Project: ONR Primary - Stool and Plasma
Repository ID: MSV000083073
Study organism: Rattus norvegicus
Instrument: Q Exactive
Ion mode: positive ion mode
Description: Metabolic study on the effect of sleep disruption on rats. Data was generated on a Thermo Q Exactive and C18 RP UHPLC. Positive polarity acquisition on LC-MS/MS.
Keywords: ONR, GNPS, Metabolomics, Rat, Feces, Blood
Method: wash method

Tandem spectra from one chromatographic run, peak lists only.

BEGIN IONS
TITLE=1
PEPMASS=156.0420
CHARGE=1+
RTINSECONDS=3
56.920 23
65.992 22
70.064 22
72.938 269
74.097 161
90.948 99
108.959 41
113.964 405
114.965 45
115.964 77
130.063 87
131.974 282
132.976 26
156.042 999
END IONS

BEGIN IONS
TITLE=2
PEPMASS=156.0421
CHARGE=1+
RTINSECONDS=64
72.938 224
74.097 203
90.948 95
108.959 34
113.964 379
114.967 28
115.964 34
130.063 112
131.974 240
156.042 999
END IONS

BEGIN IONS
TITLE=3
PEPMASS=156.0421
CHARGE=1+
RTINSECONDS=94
50.044 27
72.938 244
74.097 170
90.948 107
108.959 34
113.964 323
114.965 32
115.964 62
125.891 25
130.063 122
131.975 258
156.042 999
END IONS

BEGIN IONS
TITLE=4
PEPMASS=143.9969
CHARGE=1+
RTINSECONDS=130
56.965 38
62.930 41
79.018 119
79.022 72
84.960 643
88.024 154
93.037 56
95.016 36
97.008 87
102.971 163
115.913 33
120.024 44
120.965 54
120.981 107
121.966 411
122.020 999
134.013 54
137.968 37
END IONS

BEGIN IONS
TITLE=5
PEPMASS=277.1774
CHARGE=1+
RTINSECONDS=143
50.023 69
56.974 77
183.949 71
257.975 80
277.177 999
END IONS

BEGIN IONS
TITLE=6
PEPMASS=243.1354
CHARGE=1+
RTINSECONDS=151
82.877 37
243.136 999
END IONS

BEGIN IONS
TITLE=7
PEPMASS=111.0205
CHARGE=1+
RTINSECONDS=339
69.045 999
93.046 587
END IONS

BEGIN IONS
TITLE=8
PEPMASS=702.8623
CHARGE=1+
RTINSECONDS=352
67.991 28
90.977 490
153.973 33
158.936 33
158.964 571
226.951 999
362.927 161
END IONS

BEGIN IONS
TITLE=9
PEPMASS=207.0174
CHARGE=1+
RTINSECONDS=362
59.061 13
80.948 20
83.061 13
107.061 22
113.964 12
115.964 999
116.972 44
124.087 32
125.972 12
133.975 449
134.972 13
138.980 16
142.975 19
148.087 31
156.991 79
165.113 47
165.991 66
184.002 170
207.017 10
END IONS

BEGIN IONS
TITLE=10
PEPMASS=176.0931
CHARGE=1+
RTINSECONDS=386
55.935 93
58.066 404
84.938 87
91.055 324
96.938 93
102.949 148
119.049 999
128.951 367
131.974 127
132.959 135
141.959 148
146.961 271
154.941 161
155.975 974
172.953 633
END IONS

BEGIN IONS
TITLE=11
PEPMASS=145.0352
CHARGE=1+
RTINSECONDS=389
62.930 17
78.998 17
84.960 126
97.008 70
102.971 39
104.009 17
120.981 17
121.966 108
122.019 999
123.023 10
140.030 20
145.035 39
END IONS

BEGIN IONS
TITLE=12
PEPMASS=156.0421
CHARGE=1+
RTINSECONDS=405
72.938 679
73.938 51
74.097 151
74.938 40
90.948 288
91.949 29
108.959 61
113.964 999
114.966 84
115.965 118
130.063 110
131.974 572
132.976 62
133.975 25
135.860 18
136.991 18
149.985 20
154.087 20
156.042 923
END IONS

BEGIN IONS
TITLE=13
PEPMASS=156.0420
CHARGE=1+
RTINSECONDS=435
72.938 258
74.097 148
90.948 117
108.958 30
113.964 447
114.965 33
115.965 65
120.938 26
130.063 93
131.974 370
132.976 42
141.959 28
156.042 999
END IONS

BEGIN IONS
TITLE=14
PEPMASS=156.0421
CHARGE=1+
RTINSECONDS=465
72.938 249
74.097 165
90.948 104
108.959 43
113.964 378
114.965 32
115.964 59
130.063 89
131.974 236
156.042 999
END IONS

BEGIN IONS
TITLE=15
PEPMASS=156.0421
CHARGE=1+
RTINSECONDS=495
72.938 241
73.938 27
74.097 184
90.948 106
113.964 357
115.964 82
130.063 117
131.974 213
156.042 999
END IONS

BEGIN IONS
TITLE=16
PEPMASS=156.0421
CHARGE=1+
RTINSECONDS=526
72.938 242
74.097 153
90.948 97
113.964 283
115.964 62
130.063 102
131.974 191
133.975 44
141.945 27
156.042 999
END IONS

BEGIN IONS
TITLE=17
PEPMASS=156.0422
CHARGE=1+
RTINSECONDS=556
54.967 22
72.938 175
74.097 171
90.948 83
97.124 22
113.964 259
113.971 38
115.964 84
130.063 66
131.974 187
156.042 999
END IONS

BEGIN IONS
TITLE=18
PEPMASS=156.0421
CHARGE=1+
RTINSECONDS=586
69.907 27
72.938 350
73.938 28
74.097 188
74.938 43
80.045 26
90.948 186
96.969 30
108.958 42
113.964 568
114.967 31
115.964 108
130.063 138
131.974 292
133.975 84
134.012 33
156.042 999
END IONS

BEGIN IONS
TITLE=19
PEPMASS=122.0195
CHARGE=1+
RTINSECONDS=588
72.938 25
78.998 32
79.018 24
80.946 13
84.960 11
88.024 27
90.115 9
97.008 246
99.003 46
100.025 18
104.009 19
116.967 60
120.024 22
122.019 999
END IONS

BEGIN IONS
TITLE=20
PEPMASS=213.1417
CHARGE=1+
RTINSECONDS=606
66.922 51
73.976 45
74.895 54
129.048 173
145.043 284
179.101 70
195.131 221
197.112 67
213.142 999
END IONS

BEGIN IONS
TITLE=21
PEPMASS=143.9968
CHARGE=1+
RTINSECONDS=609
56.966 25
61.011 31
62.930 50
77.006 26
79.022 134
84.960 592
88.024 47
93.037 41
95.017 166
97.008 47
102.971 150
116.003 27
120.024 98
120.965 31
120.981 77
121.966 223
122.019 999
134.013 41
END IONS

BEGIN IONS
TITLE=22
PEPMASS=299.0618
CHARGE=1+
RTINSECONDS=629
125.893 337
253.176 728
282.280 623
299.062 999
END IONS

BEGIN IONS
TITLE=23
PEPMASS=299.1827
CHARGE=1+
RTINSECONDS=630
58.066 45
61.893 46
62.990 44
69.077 46
72.980 47
98.966 53
232.095 55
282.279 227
299.183 999
END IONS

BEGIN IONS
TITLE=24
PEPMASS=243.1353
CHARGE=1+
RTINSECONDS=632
63.046 29
98.093 25
243.136 999
END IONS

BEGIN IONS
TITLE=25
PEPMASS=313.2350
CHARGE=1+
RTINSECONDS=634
212.155 67
313.235 999
END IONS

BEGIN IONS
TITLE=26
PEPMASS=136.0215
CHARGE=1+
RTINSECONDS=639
55.935 20
67.055 33
68.050 24
94.041 36
95.061 60
107.086 52
108.056 35
109.065 22
109.077 56
111.969 27
128.963 24
136.022 999
END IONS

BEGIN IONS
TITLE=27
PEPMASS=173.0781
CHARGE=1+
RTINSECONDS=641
59.050 52
131.929 59
149.941 176
169.035 218
173.079 999
END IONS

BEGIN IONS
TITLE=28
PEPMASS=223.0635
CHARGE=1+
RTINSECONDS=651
50.261 370
51.014 371
52.692 415
54.487 407
55.312 523
62.492 600
73.837 577
90.247 472
97.356 534
105.718 642
135.851 513
223.064 999
END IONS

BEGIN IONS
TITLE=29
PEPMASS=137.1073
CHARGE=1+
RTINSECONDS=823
96.081 52
137.107 999
END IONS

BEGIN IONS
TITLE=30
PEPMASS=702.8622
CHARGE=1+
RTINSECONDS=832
60.069 35
90.977 552
158.964 592
226.951 999
294.941 58
362.927 157
387.031 35
END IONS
